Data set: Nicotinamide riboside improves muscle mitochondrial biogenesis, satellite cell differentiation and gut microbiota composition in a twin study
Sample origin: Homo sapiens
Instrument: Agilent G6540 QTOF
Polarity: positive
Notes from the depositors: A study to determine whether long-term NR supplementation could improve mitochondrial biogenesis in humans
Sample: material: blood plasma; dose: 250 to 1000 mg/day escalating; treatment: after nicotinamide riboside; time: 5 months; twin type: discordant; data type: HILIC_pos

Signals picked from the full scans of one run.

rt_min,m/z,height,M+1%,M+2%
4.38,192.066,3.1e3,-,-
4.38,176.128,2.4e3,-,-
4.43,130.086,4.7e3,-,-
4.44,144.102,5.3e3,-,-
4.46,229.155,1.4e4,14,-
4.49,144.982,6.6e3,-,-
4.50,148.097,6.8e3,-,-
4.52,195.123,2.5e3,-,-
4.54,138.055,9.7e4,7,1
4.55,132.102,2.9e5,7,1
4.55,86.097,5.6e4,5,-
4.55,248.150,9.1e3,12,-
4.57,151.096,2.4e3,-,-
4.61,121.051,9.6e3,-,-
4.61,194.118,3.5e3,-,-
4.64,122.081,2.6e3,-,-
4.70,1042.796,4.5e3,-,-
4.71,64.016,3.2e4,-,-
4.72,90.976,7.4e4,2,-
4.72,158.964,3.3e4,2,-
4.72,430.912,1.5e4,8,3
4.72,498.899,9.2e3,11,-
4.72,770.848,5.8e3,14,-
4.72,282.119,3.3e3,17,-
4.74,226.951,8.4e4,4,1
4.74,362.925,1.6e4,7,-
4.74,294.938,1.2e4,5,-
4.74,566.887,9.0e3,10,4
4.74,702.861,6.7e3,16,6
4.74,974.807,4.9e3,-,-
4.75,634.873,6.6e3,-,-
4.75,838.835,5.3e3,-,-
4.75,105.042,4.5e3,-,-
4.78,1382.730,2.8e3,-,-
4.79,1110.783,3.9e3,26,-
4.79,1314.743,3.1e3,29,-
4.80,1178.771,3.8e3,20,10
4.80,1246.757,3.6e3,27,-
4.80,1450.718,2.8e3,34,-
4.80,1518.707,2.4e3,30,17
4.81,906.821,5.0e3,-,-
4.89,150.059,1.2e4,9,-
4.90,146.980,2.6e3,-,-
4.90,482.405,2.3e3,-,-
4.95,144.982,5.4e3,-,-
4.95,438.379,3.1e3,-,-
4.97,203.139,4.5e3,-,-
5.05,213.000,5.1e3,-,-
5.05,403.009,4.0e3,-,-
5.12,118.086,1.5e5,6,1
5.12,72.081,3.5e4,6,-
5.13,148.097,3.3e3,-,-
5.14,162.113,2.1e6,7,1
5.14,116.071,4.3e5,5,-
5.14,70.065,4.4e4,5,-
5.14,184.095,7.4e3,8,-
5.14,160.035,7.0e3,6,-
5.15,138.053,6.9e3,-,-
5.15,430.161,2.6e3,-,-
5.15,203.054,2.5e3,-,-
5.23,130.086,3.5e3,-,-
5.23,195.123,3.3e3,-,-
5.24,229.155,8.0e3,16,-
5.25,205.068,5.9e3,15,-
5.34,182.081,1.0e5,10,1
5.34,204.062,3.0e4,-,-
5.34,165.055,9.7e3,10,-
5.34,136.075,7.8e3,-,-
5.34,220.036,6.9e3,-,-
5.34,226.045,3.2e3,-,-
5.34,430.161,3.1e3,-,-
5.34,123.044,2.5e3,-,-
5.34,151.096,2.3e3,-,-
5.41,361.327,2.4e3,-,-
5.42,383.116,8.5e4,-,-
5.44,360.324,7.7e3,-,-
5.44,385.121,3.3e3,-,-
5.46,198.097,6.3e3,-,-
5.47,122.081,8.3e4,-,-
5.48,205.058,3.9e3,8,-
5.52,219.027,1.7e4,8,9
5.52,123.085,4.7e3,-,-
5.53,203.053,2.7e5,7,-
5.53,384.119,1.2e4,-,-
5.54,141.067,2.8e3,-,-
5.57,194.118,5.0e3,-,-
5.59,251.037,2.5e3,-,-
5.60,126.022,9.0e3,-,-
5.60,523.047,5.3e3,-,-
5.60,398.034,4.4e3,-,-
5.60,420.016,3.5e3,-,-
5.61,104.071,7.6e3,-,-
5.61,169.986,3.9e3,-,-
5.67,224.128,1.0e4,12,-
5.67,64.016,6.5e3,-,-
5.67,162.113,5.9e3,10,-
5.67,226.952,3.4e3,-,-
5.71,122.081,1.3e5,5,-
5.72,104.071,8.9e3,-,-
5.78,132.077,5.1e5,5,1
5.78,263.147,3.5e4,-,-
5.78,154.059,8.6e3,-,-
5.84,104.071,4.9e3,-,-
5.85,122.081,7.6e4,-,-
5.86,132.068,8.1e4,5,-
5.86,90.055,5.8e4,5,-
5.86,86.060,2.4e3,-,-
5.87,189.123,5.6e3,14,-
5.87,217.130,5.1e3,-,-
5.91,129.066,6.2e4,7,-
5.92,118.061,1.6e4,-,-
5.93,198.127,2.3e3,-,-
5.99,120.065,7.0e4,-,-
5.99,102.055,6.3e3,-,-
6.00,74.060,1.0e4,4,-
6.03,175.108,6.6e3,14,-
6.06,103.955,2.7e3,-,-
6.10,134.081,5.8e3,6,-
6.11,76.039,1.0e4,-,-
6.17,269.125,2.6e3,-,-
6.26,166.053,4.5e3,-,-
6.30,191.040,3.4e3,-,-
6.31,147.077,7.1e5,6,1
6.31,130.050,1.6e5,6,1
6.31,169.059,2.4e4,6,-
6.31,84.044,8.5e3,-,-
6.31,101.071,5.3e3,-,-
6.31,185.033,4.9e3,-,-
6.31,342.063,3.1e3,-,-
6.31,315.127,3.1e3,-,-
6.31,410.050,2.9e3,37,-
6.31,191.114,2.9e3,-,-
6.31,365.106,2.8e3,-,-
6.32,229.119,4.0e3,-,-
6.36,106.050,4.0e3,-,-
6.37,122.081,1.9e4,6,-
6.42,258.110,3.8e4,9,-
6.43,133.061,2.9e4,6,-
6.43,479.069,2.6e3,-,-
6.43,824.070,2.4e3,-,-
6.43,478.062,2.4e3,-,-
6.44,315.080,1.4e4,15,3
6.44,715.008,3.1e3,40,16
6.45,293.098,1.3e5,11,2
6.45,347.017,3.2e4,15,3
6.45,693.026,1.2e4,32,7
6.45,692.020,9.8e3,-,-
6.45,1038.029,7.5e3,93,34
6.45,147.113,4.4e3,9,-
6.45,160.060,3.5e3,-,-
6.45,714.001,2.9e3,-,-
6.46,1037.025,4.1e3,-,-
6.47,346.010,1.4e4,-,-
6.47,691.020,3.2e3,-,-
6.49,170.093,6.6e4,9,1
6.49,124.087,6.3e3,-,-
6.54,148.061,7.7e3,10,-
6.55,176.103,1.1e5,7,-
6.55,159.076,2.6e4,-,-
6.55,522.112,3.7e3,28,-
6.59,203.150,1.5e4,10,-
6.60,368.999,4.1e3,22,-
6.60,196.060,2.8e3,-,-
6.73,217.082,4.7e3,-,-
6.96,189.160,6.4e3,13,-
6.99,156.077,2.3e5,7,1
6.99,110.071,1.1e4,8,-
6.99,178.059,4.3e3,-,-
7.00,161.128,3.3e3,20,-
7.03,189.135,3.0e3,-,-
7.07,170.093,1.5e4,10,-
7.15,175.119,1.2e5,7,1
7.29,147.113,1.1e5,7,-
7.29,130.086,1.5e4,8,-
7.35,133.097,2.1e4,7,-
7.35,116.071,4.9e3,9,-
7.35,115.087,2.4e3,-,-
7.60,151.035,6.4e3,17,17
7.69,349.018,7.3e3,-,-
7.69,351.013,2.3e3,-,-
7.91,241.031,4.6e3,-,-
7.95,293.098,1.5e4,14,-
8.14,255.944,5.6e3,-,-
8.15,125.986,7.2e3,7,-
8.15,318.876,2.5e3,-,-
8.16,167.013,8.0e3,10,-
8.17,214.918,4.1e3,-,-
8.40,420.006,2.3e3,19,-
10.47,192.138,3.5e3,-,-
10.61,391.284,6.7e3,-,-
10.61,436.342,2.7e3,36,-
10.69,663.454,6.8e3,54,11
10.69,195.123,4.9e3,-,-
10.70,537.535,2.5e3,42,-
10.71,565.567,2.5e3,36,-
11.05,604.385,4.9e3,43,-
12.44,604.384,5.9e3,43,-
